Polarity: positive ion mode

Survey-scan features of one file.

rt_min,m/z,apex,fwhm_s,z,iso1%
17.59,482.826,8.3e1,17,-,-
17.59,660.515,6.9e1,6,-,-
17.59,582.481,6.5e1,7,-,-
17.59,677.657,5.9e1,5,-,-
17.59,636.623,1.3e2,7,-,-
17.59,494.459,1.0e2,6,-,-
17.59,664.669,9.6e1,12,-,-
17.59,435.370,7.2e1,6,-,-
17.59,470.383,7.0e1,5,-,-
17.59,383.332,5.1e1,10,-,-
17.59,788.607,4.8e1,12,-,-
17.59,763.524,4.6e1,3,-,-
17.59,556.582,3.7e1,4,-,-
17.60,105.955,1.3e2,7,-,-
17.60,612.534,1.2e2,9,-,-
17.60,443.331,1.2e2,10,-,-
17.60,425.365,1.1e2,15,-,-
17.60,554.558,9.9e1,3,-,-
17.60,530.451,9.4e1,4,-,-
17.60,619.586,8.7e1,5,-,-
17.60,471.372,6.7e1,6,-,-
17.60,229.143,5.4e1,4,-,-
17.61,631.552,1.3e2,11,-,-
17.61,584.503,1.2e2,4,-,-
17.61,533.372,9.5e1,6,-,-
17.61,596.607,9.3e1,3,-,-
17.61,688.660,9.0e1,8,-,-
17.61,486.391,6.7e1,5,-,-
17.61,777.579,5.1e1,3,-,-
17.61,458.355,3.8e1,4,-,-
17.62,582.586,1.1e2,5,-,-
17.62,685.577,8.8e1,2,-,-
17.62,489.408,8.4e1,6,-,-
17.62,539.532,7.3e1,4,-,-
17.62,338.342,5.7e1,13,-,-
17.62,358.260,5.5e1,14,-,-
17.62,331.207,5.1e1,18,-,-
17.63,530.440,8.9e1,3,-,-
17.63,668.613,8.3e1,4,-,-
17.63,733.556,7.8e1,4,-,-
17.63,577.404,7.0e1,9,-,-
17.63,460.364,6.4e1,16,-,-
17.63,402.294,6.2e1,10,-,-
17.63,751.529,5.9e1,4,-,-
17.63,259.154,3.6e1,5,-,-
17.64,509.475,1.1e2,4,-,-
17.64,660.623,1.1e2,8,-,-
17.64,728.591,9.1e1,3,-,-
17.64,705.524,8.0e1,2,-,-
17.64,732.601,7.9e1,6,-,-
17.64,457.347,6.6e1,18,-,-
17.64,651.657,5.8e1,3,-,-
17.64,774.230,4.8e1,7,-,-
17.65,628.540,1.3e2,3,-,-
17.65,492.438,1.1e2,29,-,-
17.65,654.578,1.1e2,6,-,-
17.65,565.547,9.7e1,3,-,-
17.65,613.514,9.6e1,7,-,-
17.65,595.590,8.1e1,3,-,-
17.65,619.449,7.9e1,5,-,-
17.65,403.302,5.9e1,5,-,-
17.65,704.688,5.8e1,5,-,-
17.65,642.563,1.2e2,7,-,-
17.65,549.504,1.2e2,10,-,-
17.65,313.234,1.1e2,12,-,-
17.65,781.195,1.1e2,4,1,69
17.65,704.558,6.5e1,4,-,-
17.65,744.597,6.4e1,7,-,-
17.65,322.294,6.0e1,21,-,-
17.65,327.244,4.2e1,4,-,-
17.66,559.476,1.3e2,16,-,-
17.66,616.565,1.2e2,3,-,-
17.66,455.387,1.1e2,4,-,-
17.66,415.302,1.1e2,17,-,-
17.66,429.312,1.1e2,16,-,-
17.66,627.542,9.8e1,6,-,-
17.66,501.406,9.3e1,24,-,-
17.66,379.307,9.0e1,4,-,-
17.66,502.420,7.6e1,9,-,-
17.66,462.391,7.1e1,11,-,-
17.66,715.599,6.3e1,6,-,-
17.66,381.326,5.7e1,3,-,-
17.66,763.537,5.4e1,7,-,-
17.66,749.559,5.3e1,4,-,-
17.66,229.140,4.5e1,12,-,-
17.66,432.337,4.1e1,7,-,-
17.67,584.485,1.2e2,4,-,-
17.67,541.444,1.0e2,10,-,-
17.67,555.460,9.5e1,14,-,-
17.67,504.441,9.1e1,9,-,-
17.67,540.440,7.9e1,13,-,-
17.67,663.468,7.4e1,7,-,-
17.67,511.394,5.0e1,3,-,-
17.68,577.527,1.3e2,5,-,-
17.68,575.516,1.3e2,4,-,-
17.68,610.624,1.2e2,5,-,-
17.68,553.540,9.4e1,5,-,-
17.68,638.642,8.4e1,5,-,-
17.68,644.504,8.1e1,6,-,-
17.68,523.854,7.6e1,6,-,-
17.68,436.380,6.3e1,17,-,-
17.68,745.601,6.3e1,4,-,-
17.68,471.354,5.7e1,5,-,-
17.68,426.395,5.4e1,5,-,-
17.68,359.237,5.1e1,9,-,-
17.68,725.611,4.7e1,4,-,-
17.68,758.576,3.8e1,4,-,-
17.69,545.468,1.3e2,15,-,-
17.69,649.632,9.4e1,4,-,-
17.69,417.307,9.0e1,5,-,-
17.69,453.410,9.0e1,7,-,-
17.69,516.428,8.6e1,7,-,-
17.69,433.344,7.7e1,14,-,-
17.69,687.566,7.6e1,5,-,-
17.69,368.308,7.6e1,5,-,-
17.69,630.476,6.5e1,4,-,-
17.69,741.638,5.7e1,6,-,-
17.69,708.506,5.2e1,5,-,-
17.69,673.517,5.2e1,7,-,-
17.69,625.641,4.8e1,4,-,-
17.70,650.638,1.3e2,10,-,-
17.70,461.372,1.2e2,7,-,-
17.70,407.328,9.3e1,6,-,-
17.70,742.628,7.7e1,6,-,-
17.70,707.505,6.9e1,10,-,-
17.70,651.533,5.8e1,5,-,-
17.70,577.394,5.5e1,3,-,-
17.71,499.399,1.1e2,7,-,-
17.71,568.566,1.1e2,8,-,-
17.71,690.670,1.1e2,13,-,-
17.71,489.405,1.1e2,4,-,-
17.71,515.422,1.0e2,17,-,-
17.71,613.525,1.0e2,5,-,-
17.71,539.522,1.0e2,7,-,-
17.71,525.503,9.7e1,5,-,-
17.71,655.562,9.3e1,8,-,-
17.71,397.339,8.9e1,36,-,-
17.71,663.622,8.4e1,3,-,-
17.71,653.555,7.0e1,4,-,-
17.71,739.618,5.5e1,3,-,-
17.71,444.332,5.5e1,4,-,-
17.71,509.464,1.3e2,4,-,-
17.71,473.364,1.2e2,8,-,-
17.71,561.503,1.2e2,6,-,-
17.71,421.346,1.2e2,23,-,-
17.71,591.547,1.2e2,9,-,-
17.71,589.525,1.2e2,8,-,-
17.71,506.458,1.2e2,8,-,-
17.71,635.619,1.0e2,4,-,-
17.71,502.428,6.4e1,4,-,-
17.71,462.386,6.2e1,4,-,-
17.71,716.700,5.8e1,5,-,-
17.71,427.381,5.2e1,4,-,-
17.71,689.668,4.8e1,5,-,-
17.72,518.456,1.2e2,16,-,-
17.72,630.588,1.2e2,8,-,-
17.72,616.474,8.2e1,7,-,-
17.72,405.320,8.1e1,6,-,-
17.72,476.406,8.1e1,8,-,-
17.72,733.574,7.8e1,4,-,-
17.72,754.633,7.4e1,5,-,-
17.72,660.502,5.6e1,3,-,-
17.72,611.183,5.5e1,5,-,-
17.72,694.506,5.3e1,8,-,-
17.73,510.491,1.3e2,6,-,-
17.73,463.395,1.2e2,15,-,-
17.73,461.377,1.0e2,5,-,-
17.73,408.355,9.1e1,5,-,-
17.73,616.461,8.6e1,7,-,-
17.73,420.332,5.6e1,5,-,-
17.73,369.309,4.6e1,5,-,-
17.73,720.717,4.4e1,6,-,-
17.74,546.490,1.3e2,5,-,-
17.74,684.580,1.2e2,5,-,-
17.74,554.558,1.2e2,6,-,-
17.74,217.103,1.2e2,38,-,-
17.74,491.424,1.2e2,22,-,-
17.74,619.580,1.1e2,5,-,-
17.74,391.288,9.3e1,9,-,-
17.74,490.425,9.3e1,6,-,-
17.74,583.487,9.3e1,5,-,-
17.74,659.526,9.1e1,5,-,-
17.74,664.668,8.5e1,5,-,-
17.74,610.524,6.9e1,4,-,-
17.74,498.496,6.7e1,13,-,-
17.74,716.554,5.9e1,9,-,-
17.74,354.289,5.8e1,5,-,-
17.74,413.282,5.3e1,3,-,-
17.74,816.644,4.2e1,3,-,-
17.74,358.259,4.1e1,4,-,-
17.75,633.572,1.3e2,4,-,-
17.75,466.418,1.2e2,12,-,-
17.75,540.541,1.2e2,7,-,-
17.75,478.425,1.2e2,10,-,-
17.75,547.486,1.1e2,10,-,-
17.75,596.608,1.1e2,8,-,-
17.75,491.428,1.1e2,6,-,-
17.75,621.601,1.1e2,5,-,-
17.75,612.534,1.1e2,3,-,-
17.75,451.393,1.1e2,4,-,-
17.75,379.300,1.0e2,6,-,-
17.75,526.524,9.4e1,4,-,-
17.75,746.569,9.3e1,11,1,58
17.75,380.327,9.2e1,6,-,-
17.75,411.356,9.1e1,18,-,-
17.75,393.318,7.7e1,10,-,-
17.75,726.648,7.5e1,5,-,-
17.75,773.632,4.8e1,3,-,-
17.75,541.551,4.5e1,4,-,-
17.76,519.451,1.3e2,27,-,-
17.76,479.429,1.2e2,14,-,-
17.76,465.406,1.2e2,18,-,-
17.76,452.400,1.2e2,15,-,-
17.76,506.453,1.2e2,6,-,-
17.76,545.471,1.2e2,5,-,-
17.76,701.574,1.1e2,9,-,-
17.76,650.653,1.1e2,4,1,53
17.76,530.449,1.1e2,8,-,-
17.76,449.378,1.1e2,19,-,-
17.76,660.636,9.9e1,3,-,-
17.76,393.313,9.7e1,7,-,-
17.76,431.329,9.2e1,10,-,-
17.76,639.539,9.1e1,5,-,-
17.76,417.312,8.1e1,5,-,-
17.76,728.600,7.9e1,2,-,-
17.76,688.673,7.6e1,4,-,-
17.76,462.395,7.3e1,3,-,-
17.76,450.399,7.2e1,3,-,-
17.76,448.379,6.0e1,9,-,-
17.76,456.424,6.0e1,4,-,-
17.76,195.120,4.8e1,8,-,-
17.77,505.437,1.3e2,21,-,-
17.77,565.534,1.3e2,7,-,-
17.77,494.453,1.3e2,6,-,-
17.77,662.645,1.2e2,15,-,-
17.77,407.333,1.2e2,25,-,-
17.77,459.352,1.1e2,7,-,-
17.77,409.350,1.0e2,6,-,-
17.77,435.362,9.8e1,18,-,-
17.77,464.412,9.8e1,8,-,-
17.77,581.573,8.8e1,3,-,-
17.77,395.334,8.3e1,15,-,-
17.77,394.335,6.9e1,4,-,-
17.77,399.301,6.7e1,4,-,-
17.77,336.298,6.3e1,11,-,-
17.77,215.123,6.0e1,15,-,-
17.77,229.140,5.7e1,4,-,-
17.77,291.253,5.2e1,4,-,-
17.77,383.336,5.1e1,5,-,-
17.77,577.537,1.3e2,6,-,-
17.77,658.523,1.3e2,3,-,-
17.77,527.426,1.2e2,10,-,-
17.77,443.336,1.2e2,5,-,-
17.77,599.514,1.1e2,10,-,-
17.77,515.429,9.7e1,4,-,-
17.77,464.405,9.3e1,6,-,-
17.77,544.464,9.2e1,2,-,-
17.77,511.491,8.2e1,8,-,-
17.77,610.188,7.5e1,21,-,-
17.77,322.293,7.4e1,4,-,-
17.77,251.188,3.8e1,4,-,-
17.78,489.414,1.1e2,4,-,-
17.78,473.370,1.1e2,4,-,-
17.78,481.439,1.1e2,6,-,-
17.78,558.487,1.1e2,5,-,-
17.78,467.422,9.3e1,7,-,-
17.78,638.541,6.9e1,6,-,-
17.78,667.570,6.4e1,5,-,-
17.78,737.596,5.3e1,4,-,-
17.79,484.826,1.1e2,5,-,-
17.79,670.588,1.0e2,3,-,-
17.79,525.848,7.9e1,6,-,-
17.79,623.628,6.9e1,3,-,-
17.80,704.553,8.1e1,7,-,-
17.80,504.833,6.0e1,6,-,-
17.84,284.836,1.2e2,3,-,-
17.84,170.965,8.4e1,3,-,-
17.84,148.935,7.2e1,4,-,-
17.84,178.993,4.4e1,5,-,-
17.84,419.720,4.2e1,2,-,-
17.86,293.855,8.1e1,4,-,-
17.86,254.912,3.8e1,2,-,-
17.87,158.003,1.2e2,18,-,-
17.87,145.928,7.6e1,5,-,-
17.87,126.965,4.7e1,9,-,-
17.87,163.994,4.5e1,10,-,-
17.87,242.883,4.3e1,3,-,-
17.87,330.870,3.9e1,6,-,-
17.88,300.896,1.3e2,4,-,-
17.88,303.883,1.0e2,3,-,-
17.88,130.009,9.5e1,12,-,-
17.88,277.861,8.5e1,6,-,-
17.88,328.885,7.4e1,6,-,-
17.88,307.876,5.5e1,7,-,-
17.88,253.835,5.3e1,3,-,-
17.89,169.978,1.0e2,15,-,-
17.89,163.991,4.6e1,4,-,-
17.89,309.873,3.6e1,5,-,-
17.89,171.993,1.0e2,12,-,-
17.89,277.863,8.1e1,4,-,-
17.89,312.884,4.9e1,7,-,-
17.89,138.994,4.4e1,11,-,-
17.90,296.863,6.8e1,3,-,-
17.90,155.987,6.6e1,11,-,-
17.90,301.887,4.4e1,10,-,-
17.90,176.971,4.2e1,9,-,-
17.90,410.782,3.9e1,4,-,-
17.90,194.976,3.6e1,6,-,-
17.91,110.520,7.3e1,13,-,-
17.91,453.780,6.0e1,3,-,-
17.91,112.960,5.2e1,7,-,-
17.91,137.964,3.7e1,5,-,-
17.92,169.981,9.4e1,6,-,-
17.92,105.964,7.0e1,8,-,-
17.92,102.013,5.7e1,19,-,-
17.92,406.784,4.5e1,5,-,-
17.93,145.932,6.9e1,6,-,-
17.93,270.886,6.6e1,6,-,-
17.93,153.001,4.2e1,6,-,-
17.94,408.786,1.1e2,16,-,-
17.95,297.881,1.2e2,12,-,-
17.95,304.888,1.0e2,6,-,-
17.95,480.719,6.6e1,15,-,-
17.95,263.866,5.7e1,6,-,-
17.96,147.970,1.0e2,13,-,-
17.96,525.716,3.5e1,4,-,-
17.97,156.973,8.7e1,15,-,-
17.97,254.858,8.0e1,4,-,-
17.97,371.790,3.8e1,6,-,-
17.97,361.797,3.5e1,8,-,-
17.99,263.868,5.0e1,9,-,-
18.01,112.963,5.0e1,7,-,-
18.02,363.789,1.3e2,14,1,19
18.02,509.718,4.2e1,8,-,-
18.02,270.884,3.9e1,3,-,-
18.03,142.963,1.3e2,21,-,-
18.03,114.968,1.1e2,23,-,-
18.03,288.886,5.3e1,7,-,-
18.03,126.965,3.7e1,11,-,-
18.04,139.966,1.2e2,22,-,-
18.04,276.893,5.6e1,19,-,-
18.04,131.972,3.7e1,18,-,-
18.05,481.722,3.6e1,3,-,-
18.06,247.946,5.3e1,10,-,-
18.07,247.941,5.9e1,5,-,-
18.07,277.862,3.5e1,5,-,-
18.08,318.791,5.7e1,12,-,-
18.09,143.962,6.3e1,40,-,-
18.13,171.994,4.2e1,6,-,-
18.15,304.892,4.1e1,5,-,-
18.18,153.953,4.0e1,5,-,-
18.18,112.958,3.5e1,7,-,-
18.22,263.863,4.4e1,4,-,-
18.22,259.883,4.2e1,4,-,-
18.25,363.791,3.6e1,4,-,-
18.28,182.978,8.2e1,10,-,-
18.29,263.867,4.3e1,3,-,-
18.30,246.863,8.8e1,4,-,-
18.31,287.890,4.8e1,5,-,-
18.35,114.965,5.2e1,5,-,-
18.38,158.000,5.0e1,3,-,-
18.41,246.863,5.7e1,16,-,-
18.43,158.004,5.1e1,8,-,-
18.44,159.962,4.2e1,3,-,-
18.46,145.931,4.6e1,18,-,-
18.54,258.881,5.3e1,6,-,-
18.54,186.958,4.6e1,5,-,-
18.54,246.859,4.5e1,4,-,-
18.59,142.959,4.5e1,5,-,-
18.59,159.965,3.6e1,10,-,-
18.69,146.940,5.2e1,8,-,-
18.72,143.961,5.6e1,19,-,-
18.72,117.937,5.0e1,3,-,-
18.73,146.937,4.7e1,25,-,-
18.80,139.967,3.7e1,11,-,-
18.90,135.946,6.8e1,41,-,-
18.98,146.939,4.4e1,8,-,-
19.04,145.932,5.0e1,17,-,-
